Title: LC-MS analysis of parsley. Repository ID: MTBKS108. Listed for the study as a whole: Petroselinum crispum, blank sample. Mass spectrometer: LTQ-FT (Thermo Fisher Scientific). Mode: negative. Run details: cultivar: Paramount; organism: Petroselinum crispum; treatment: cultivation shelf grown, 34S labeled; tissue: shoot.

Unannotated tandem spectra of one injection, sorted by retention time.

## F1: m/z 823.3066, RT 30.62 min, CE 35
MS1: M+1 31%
411.2222:100

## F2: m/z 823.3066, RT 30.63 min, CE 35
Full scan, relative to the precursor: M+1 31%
411.2064:100 413.3206:95
412.3439:41 807.3636:10
781.6213:7 805.6295:4
347.2635:3 667.4940:3
735.2257:3 481.9242:2
325.0892:2 429.9982:2
526.3943:2 571.2181:2

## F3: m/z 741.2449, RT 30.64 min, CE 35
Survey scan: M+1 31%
411.1884:100 329.0968:35
697.2052:8 723.5614:6
575.1136:5 279.3512:5
643.5956:5 427.2746:4
619.3607:4 722.8553:3
710.5770:3 618.1745:3
565.2366:2 655.5090:2
663.2064:2 649.3987:2
598.3940:2 696.2970:2
466.4485:1 705.0881:1
293.0793:1

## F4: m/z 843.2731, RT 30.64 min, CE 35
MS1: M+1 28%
431.2668:100 411.3185:55
513.2930:7 824.4168:2
623.1708:2 798.4389:2
475.2434:2 391.2154:1
774.5301:1 412.2325:1

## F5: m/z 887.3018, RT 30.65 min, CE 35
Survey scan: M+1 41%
475.2748:100 411.2998:15
868.3745:1 347.0630:1
613.5898:1

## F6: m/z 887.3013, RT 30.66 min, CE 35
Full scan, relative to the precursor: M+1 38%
475.2102:100 411.2386:8
820.5966:1

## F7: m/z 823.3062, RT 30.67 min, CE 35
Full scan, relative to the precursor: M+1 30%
412.3226:100 411.2626:68
413.2880:57 449.4772:17
795.1145:12 545.2329:10
807.2592:9 583.0525:9
777.2496:4 455.3864:4
486.0124:3 337.1660:3
534.1954:3 542.4420:2

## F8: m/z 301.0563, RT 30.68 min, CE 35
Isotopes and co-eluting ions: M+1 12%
167.9968:100 283.0325:91
168.9771:42 125.0201:14
167.0594:10 257.1522:8
149.9193:5 211.0611:5
150.9998:3 223.0502:3
181.0137:2 241.0842:2
137.0337:2 123.0510:1
239.0887:1 180.0945:1

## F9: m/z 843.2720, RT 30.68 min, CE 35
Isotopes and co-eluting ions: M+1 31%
431.2592:100 411.2685:61
513.3914:7 713.4258:4
628.2167:4 798.9750:4
413.2639:3 515.8807:2
470.0834:2 797.1401:2
519.3657:2 719.1065:2
475.3379:1 756.0690:1
467.2738:1 648.5367:1
343.3614:1 528.1704:1
666.8225:1 535.2304:1
824.5286:1 562.4039:1
412.3635:1

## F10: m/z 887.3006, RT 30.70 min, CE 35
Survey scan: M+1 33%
475.2338:100 411.2718:10

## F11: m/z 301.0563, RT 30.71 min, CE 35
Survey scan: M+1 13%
167.9376:100 283.1628:85
168.9854:50 125.0127:11
167.0524:9 257.2085:8
151.0390:5 149.9594:3
181.0983:3 241.0921:2
178.9563:2 223.0440:2
211.0701:2 137.0136:2
138.9581:1

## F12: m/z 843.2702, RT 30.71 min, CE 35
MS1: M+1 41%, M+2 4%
431.2954:100 411.2141:73
775.9484:13 513.2274:10
528.2269:4 529.0958:4
683.5314:3 825.5128:3
511.0705:3 606.9547:3
711.3928:2 781.7180:2
808.3616:2 475.4373:2
824.5185:1 407.3376:1
637.5822:1 755.0779:1

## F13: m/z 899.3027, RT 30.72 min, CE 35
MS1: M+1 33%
411.3298:100 487.1344:11
486.1394:4 661.1636:1
466.4724:1 540.2686:1

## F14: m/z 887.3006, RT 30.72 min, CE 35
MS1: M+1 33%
475.3386:100 476.3024:26
411.3306:10 651.8379:4
535.9341:3 755.4033:3
759.2891:3 386.2943:3
851.8537:2 826.6972:2
455.0970:2 620.2208:2
730.3809:2 415.2267:2
695.5997:2 652.5106:1
798.4337:1 632.3734:1
711.0339:1 870.0956:1

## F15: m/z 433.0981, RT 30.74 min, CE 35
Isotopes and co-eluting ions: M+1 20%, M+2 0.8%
301.0872:100 415.1787:66
167.9726:29 257.1080:20
239.1608:12 389.2169:8
149.9576:8 283.0741:8
169.0465:7 179.1271:5
125.0717:5 166.9538:4
222.9729:3 343.2224:2
297.1063:2 397.3353:2
148.9645:2 371.1892:2
299.2774:2 151.0347:2
338.2185:1

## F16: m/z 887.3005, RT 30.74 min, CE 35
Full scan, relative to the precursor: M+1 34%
475.3015:100 476.3273:15
411.3474:13 412.1680:4
867.6485:3 736.7118:1
870.5588:1 869.3363:1
458.4618:1 356.3933:1

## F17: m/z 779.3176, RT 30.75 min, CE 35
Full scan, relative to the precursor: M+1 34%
411.2144:100 735.3420:59
465.1038:54 734.1801:15
449.1993:8 540.3970:7
272.9696:7 665.0036:6
427.1504:6 576.3624:6
665.6251:4 626.0918:4
689.4559:4 761.4632:4
432.9427:4 561.3085:3
347.0805:3 479.2391:3
282.8052:3 709.5925:3
246.9335:3 627.3484:2
466.1285:2 622.3723:2
333.2546:2 457.0375:2
525.5341:2 307.1324:2

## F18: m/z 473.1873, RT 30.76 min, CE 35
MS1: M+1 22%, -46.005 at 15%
427.3009:100 339.1485:1
349.2786:1

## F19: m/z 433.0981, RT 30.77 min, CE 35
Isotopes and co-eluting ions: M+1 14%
301.1166:100 415.1892:75
167.9649:31 257.0492:19
239.0618:12 283.1357:11
150.0324:10 167.0212:9
389.1578:6 168.9747:6
151.0246:5 125.0442:4
179.0555:4 223.0608:3
343.3006:3 149.0132:2
371.0647:2 387.1114:2
265.0747:2 123.0963:2
302.1811:2 297.1805:1
216.9915:1 299.1104:1
221.0853:1 416.3297:1
319.2061:1 222.0956:1

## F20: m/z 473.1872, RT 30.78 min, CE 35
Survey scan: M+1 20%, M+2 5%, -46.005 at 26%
427.2781:100

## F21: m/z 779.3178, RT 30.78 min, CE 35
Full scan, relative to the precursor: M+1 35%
411.2635:100 735.3768:50
734.4852:34 465.2739:19
665.6586:15 709.5872:8
626.2560:8 449.3369:7
733.4706:6 306.8313:6
542.7065:5 230.9504:5
761.0974:5 693.4439:5
239.1933:4 543.4082:3
475.1053:3 651.8655:3
713.6219:3 291.1442:3
433.3062:3 761.7211:2
743.2183:2 697.5909:2
606.1360:2 635.3125:2
646.9504:2 412.4614:2

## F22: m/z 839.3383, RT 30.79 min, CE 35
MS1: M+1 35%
411.4249:100 465.1349:83
693.3914:68 382.1814:59
588.1274:39 698.5016:37
765.6439:33 412.3707:33
426.2763:33 339.0890:26
381.1555:26 795.1856:23
487.5654:21 749.4065:19
633.5049:15 707.2014:15
313.0544:14 489.2695:12
426.9998:12 779.2845:9

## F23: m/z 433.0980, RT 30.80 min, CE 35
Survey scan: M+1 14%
301.2008:100 415.1681:70
168.0168:30 257.1148:23
283.1393:13 239.1640:12
166.9447:9 389.2115:8
169.0450:7 150.0112:6
223.1259:5 179.0898:4
125.0058:3 371.1497:3
343.2369:3 151.0288:3
297.1641:2 265.0941:2
205.0417:2 299.1072:2
149.0986:2 161.0329:1
138.9703:1 302.2162:1
285.3511:1 192.9751:1

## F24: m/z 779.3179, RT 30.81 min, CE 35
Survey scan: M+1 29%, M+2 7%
411.1948:100 734.4394:36
735.5402:31 465.2897:27
449.3624:11 617.1135:8
366.3254:7 761.4003:7
481.0164:6 497.1735:6
333.2002:4 760.2998:4
663.3689:3 699.4007:3
645.1284:3 664.0296:3
543.2873:3 412.4744:3
464.4780:3 692.2191:3
413.2709:2 475.4449:2
611.7139:2 293.0430:2
256.9406:2 259.0331:2
450.5385:2 375.2379:1

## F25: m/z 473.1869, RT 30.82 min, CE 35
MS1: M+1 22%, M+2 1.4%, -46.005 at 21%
427.2763:100 454.1574:3
399.1588:2 441.1852:1
381.9468:1 430.0058:1
413.0466:1

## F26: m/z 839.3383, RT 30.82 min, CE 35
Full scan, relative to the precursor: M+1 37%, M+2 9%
411.3585:100 795.5993:78
821.3248:45 820.7076:45
765.4482:38 631.9948:35
808.0927:32 457.4014:30
596.6060:26 597.6408:26
750.4069:25 343.0010:24
537.5458:24 351.3788:23
428.7349:23 243.0566:22
809.4452:22 677.3078:19
412.1698:16 631.2939:16
383.4229:13 382.3415:12
555.4479:12 751.3019:12
707.4758:11 491.1297:10
475.3106:10 339.2617:9

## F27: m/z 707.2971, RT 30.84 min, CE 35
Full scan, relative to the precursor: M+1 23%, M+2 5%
689.3516:100 661.4089:82
663.2679:69 453.3102:42
653.0742:40 408.1238:22
531.2690:21 411.0593:21
481.2590:19 641.3998:19
593.2383:19 621.4498:19
545.0355:16 433.0464:16
557.2485:12 611.1563:11
659.3518:11 483.7405:10
575.3275:9 645.1338:9
584.2997:9 633.5480:9
620.0175:8 485.2167:8
617.0005:7 395.1627:6
281.3094:6 497.5461:6

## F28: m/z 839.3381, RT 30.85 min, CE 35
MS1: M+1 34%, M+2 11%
411.2516:100 641.5051:53
821.6168:40 427.1284:31
677.4762:27 695.4476:18
803.3763:16 710.3990:16
625.1430:14 776.9402:13
487.4073:12 477.1610:10
649.0640:10 511.4606:9
299.1700:8 794.6931:8
808.3432:8 745.2328:7
602.2808:7 425.1367:7
525.1621:7 753.3493:7
382.3911:6 820.5047:6
288.9291:5 381.0259:5
463.2496:5 809.5613:5

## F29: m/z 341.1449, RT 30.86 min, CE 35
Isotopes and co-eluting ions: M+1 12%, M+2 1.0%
108.0783:100 299.0782:60
161.0765:52 126.0671:45
178.9030:28 324.1854:24
181.0491:24 112.8760:13
298.2556:10 310.2848:9

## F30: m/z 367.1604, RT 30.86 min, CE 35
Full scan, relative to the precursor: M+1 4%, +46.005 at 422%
235.1081:100 161.0300:17
148.9435:2 142.9993:2
158.9677:1 130.9137:1
125.0296:1 321.3337:1
307.1120:1

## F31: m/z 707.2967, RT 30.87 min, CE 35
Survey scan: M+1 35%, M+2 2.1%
689.3828:100 481.4290:95
339.0641:61 671.1422:55
573.5853:52 687.8920:48
325.0807:35 520.8076:29
433.3485:24 369.1779:23
473.4484:19 377.2766:17
283.9948:17 224.9086:17
534.3452:14 467.3239:14
359.1017:11 357.8651:11
486.0377:9 599.2424:9
494.4835:9 465.1247:6
661.1473:4

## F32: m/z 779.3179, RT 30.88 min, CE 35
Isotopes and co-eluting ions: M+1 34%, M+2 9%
412.2619:100 411.3470:59
736.4974:37 626.4030:32
734.0974:25 618.5463:24
362.3766:21 762.4648:21
502.0447:18 449.2513:17
744.4821:14 465.1052:13
404.3268:13 759.6202:12
333.1616:11 604.1172:9
244.0775:8 550.3813:7
537.3761:6 457.4097:6
461.3738:6 524.0001:5
682.5462:5 656.8596:5
437.4168:5 707.7012:4
526.5671:4 567.1302:4

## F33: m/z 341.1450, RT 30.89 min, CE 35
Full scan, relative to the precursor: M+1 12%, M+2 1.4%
299.3177:100 324.1798:47
221.8945:30 323.2010:29
325.2284:20 298.0798:18

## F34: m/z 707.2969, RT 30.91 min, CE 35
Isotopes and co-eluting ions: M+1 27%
607.1811:100 483.3913:83
411.0627:75 347.4246:71
434.0513:56 608.8016:44
662.6735:37 515.2029:36
587.0175:31 439.1590:31
531.2696:27 645.4772:24
455.4575:24 687.3931:23
527.4222:22 603.1823:21
663.4167:21 329.1395:17
276.0499:17 617.6039:16
294.1472:16 517.6064:13
485.8770:12 592.5560:10
583.0555:8 260.0797:8
654.1790:8

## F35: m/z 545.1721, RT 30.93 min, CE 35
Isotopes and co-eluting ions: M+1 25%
527.1855:100 454.7311:78
515.2934:78 501.3820:76
369.2927:72 500.3874:48
490.8713:48 429.1654:33
201.9380:33 413.4510:33
441.3549:33 411.4788:32
190.9867:27 296.1587:27
465.2070:22 372.6636:22
499.2105:21 426.4677:20
421.1373:13 158.1686:13
419.2660:13 416.1413:12
409.4490:11 509.3864:8
275.3226:6

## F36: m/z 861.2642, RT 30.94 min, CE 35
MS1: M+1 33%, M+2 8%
411.1976:100

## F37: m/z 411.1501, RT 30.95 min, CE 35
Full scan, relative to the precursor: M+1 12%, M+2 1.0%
367.2832:100 394.1947:31
352.1600:27 395.2565:22
235.1187:20 174.9311:18
169.0486:18 236.1537:16
351.1528:13 353.3148:13
157.0206:10 160.9709:9
237.1690:9 350.2428:9
294.1487:7 243.1801:6
175.8843:6 129.0491:5
369.2400:4 329.0918:4
293.3092:3 159.0263:3
163.0328:3 124.9510:3
276.3109:3 177.0547:3
376.2712:3 162.0702:2

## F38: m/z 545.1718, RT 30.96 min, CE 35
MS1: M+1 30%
527.3168:100 351.4305:32
501.5330:28 499.3130:27
369.1578:26 415.0579:21
459.3729:20 424.9929:10
514.2689:9 235.1788:7
485.2845:7 423.1825:4
439.2894:4 359.1830:4
484.2735:4 345.2654:3
291.1129:2 469.4501:2

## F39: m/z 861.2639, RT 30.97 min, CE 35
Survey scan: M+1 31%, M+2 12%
411.2360:100 449.3079:2

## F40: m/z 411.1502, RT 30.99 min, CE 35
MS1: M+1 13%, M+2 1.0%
367.3035:100 394.2473:57
395.3175:43 236.1597:42
352.2811:30 235.0868:27
353.2740:26 174.9441:19
351.1893:18 237.2735:12
350.2677:10 176.0453:10
168.9396:10 161.1858:10
156.9633:9 243.1675:8
329.1351:8 176.9677:7
167.1567:5 159.0479:4
369.2919:4 161.9554:4
128.8642:4 294.2438:4
376.3476:4 333.1644:4
157.9610:3 363.3316:3

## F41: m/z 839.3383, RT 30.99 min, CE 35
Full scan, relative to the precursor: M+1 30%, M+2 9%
821.4888:100 708.1155:43
809.2902:23 714.6007:22
822.2957:20 777.5810:17
778.7117:15 765.2789:14
334.0685:13 523.4144:12
759.7784:11 517.9954:11
410.4115:10 408.8817:9
565.5347:8 618.5662:8
794.2980:7 282.1350:7
472.5663:6 496.0276:6
797.4969:5 804.8383:5
411.1262:3 341.2380:3
428.2257:3 673.9852:3

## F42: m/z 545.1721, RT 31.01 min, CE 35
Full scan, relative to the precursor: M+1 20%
323.0250:100 499.2404:99
527.1102:90 504.8051:75
445.4956:60 501.4382:49
407.3187:47 329.3780:38
375.9014:33 377.2651:31
433.2968:29 509.3464:29
336.2705:18 234.9930:15
393.1911:15 497.1179:13
517.7396:13 528.5361:13
449.3897:13 514.7252:11
473.0977:11 483.0236:8

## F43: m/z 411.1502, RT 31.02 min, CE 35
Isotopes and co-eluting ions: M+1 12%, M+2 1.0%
393.3123:100 235.0660:85
351.0950:59 175.0085:54
349.3208:24 161.0785:18
156.9238:14 129.0290:9
365.1566:9 292.9369:8
192.8197:7 375.2660:7
159.1611:6 275.0769:4
335.2603:3 142.9919:3
367.1331:3 351.6977:3
141.1525:2 150.9650:2
149.0002:2 145.1594:2
181.0220:1 169.1708:1
246.0749:1 162.8755:1

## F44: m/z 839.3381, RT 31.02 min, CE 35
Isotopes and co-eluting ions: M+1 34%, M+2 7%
821.3263:100 803.6252:60
509.8785:48 428.3519:44
810.4244:34 733.9241:30
809.4941:26 653.2327:24
779.9053:24 626.3395:23
659.6108:23 708.4855:21
414.2786:15 491.2014:12
792.4617:12 672.4863:9
752.6544:9 507.8818:9
724.6642:8 411.5007:8
329.1434:7 822.5776:7
474.1370:6 754.6960:5

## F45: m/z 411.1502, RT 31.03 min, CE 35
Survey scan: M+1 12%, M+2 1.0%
394.2260:100 367.2607:93
236.0763:50 352.2003:44
235.1206:41 395.2556:40
174.9832:32 353.2618:31
350.2457:25 329.0747:22
161.9931:19 176.1151:17
351.2165:16 237.1154:16
169.0396:16 167.0410:15
156.9773:14 160.8713:13
376.0468:8 243.0529:8
158.9574:8 157.9723:6
176.9866:6 294.1551:5
331.1967:5 128.9158:4
174.1316:4 393.0002:4

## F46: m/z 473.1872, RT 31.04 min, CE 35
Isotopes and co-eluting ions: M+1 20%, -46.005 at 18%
428.2540:100 427.2609:27
411.3439:12 430.1262:5
456.1572:2 384.1474:2
455.2481:1

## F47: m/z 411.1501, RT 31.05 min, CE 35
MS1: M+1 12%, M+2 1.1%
393.2770:100 235.1385:82
351.2315:66 175.0564:44
157.0152:27 161.0353:25
349.1890:23 365.1589:14
375.2636:14 293.2864:14
305.2895:5 173.1677:4
158.9255:4 129.1184:3
279.2191:3 137.0308:3
367.2632:2 306.3199:2
135.0315:2 141.0038:2
277.1501:1 125.0569:1
369.0312:1 217.0973:1
337.0474:1 330.7221:1
142.9840:1

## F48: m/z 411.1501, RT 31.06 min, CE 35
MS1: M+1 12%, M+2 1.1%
235.1610:100 393.1537:80
351.2387:59 174.9355:57
394.2421:48 352.2904:34
236.1983:23 160.9242:22
349.1685:22 350.1984:18
157.0272:16 293.2600:13
375.3269:10 176.0385:9
128.8829:7 368.2083:7
294.1519:6 162.0595:5
275.1336:5 335.2145:4
376.2690:4 305.1434:4
332.1976:3 168.9839:3
331.2325:3 138.9415:2
280.0338:2 159.0004:2

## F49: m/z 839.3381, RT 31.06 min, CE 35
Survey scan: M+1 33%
754.4709:100 810.2624:96
821.4670:58 795.8672:54
822.5826:48 411.2842:33
580.6227:31 706.5364:31
577.1130:27 817.7368:26
761.1472:25 526.1672:21
243.1937:20 719.9633:17
603.2740:17 565.3153:13
731.3731:12 635.4000:10
572.0372:9 739.7469:8
708.6536:8 508.5294:7
597.4143:7 650.3059:7
586.2380:6 493.0984:6
663.8609:6 346.0012:5

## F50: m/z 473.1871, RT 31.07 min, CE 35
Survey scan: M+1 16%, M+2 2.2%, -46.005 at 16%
428.2532:100 427.2474:39
411.1675:7 456.4068:4
430.1470:3 384.0002:3
412.4080:1

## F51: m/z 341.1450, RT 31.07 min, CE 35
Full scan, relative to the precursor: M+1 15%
179.0982:100 295.1038:67
311.1558:17 262.7920:17
196.9439:15 221.1263:12
279.2482:11 283.3562:10
313.2023:8 209.1032:7
254.2454:7 299.1269:7
323.1367:6 207.0555:6
177.1016:5 160.7979:5
269.9944:5 191.1217:5
293.1977:4 212.0239:4
280.9696:4 142.8995:3
180.9130:3 155.9016:3
267.2556:3 249.0911:2
296.1873:2 257.0932:2
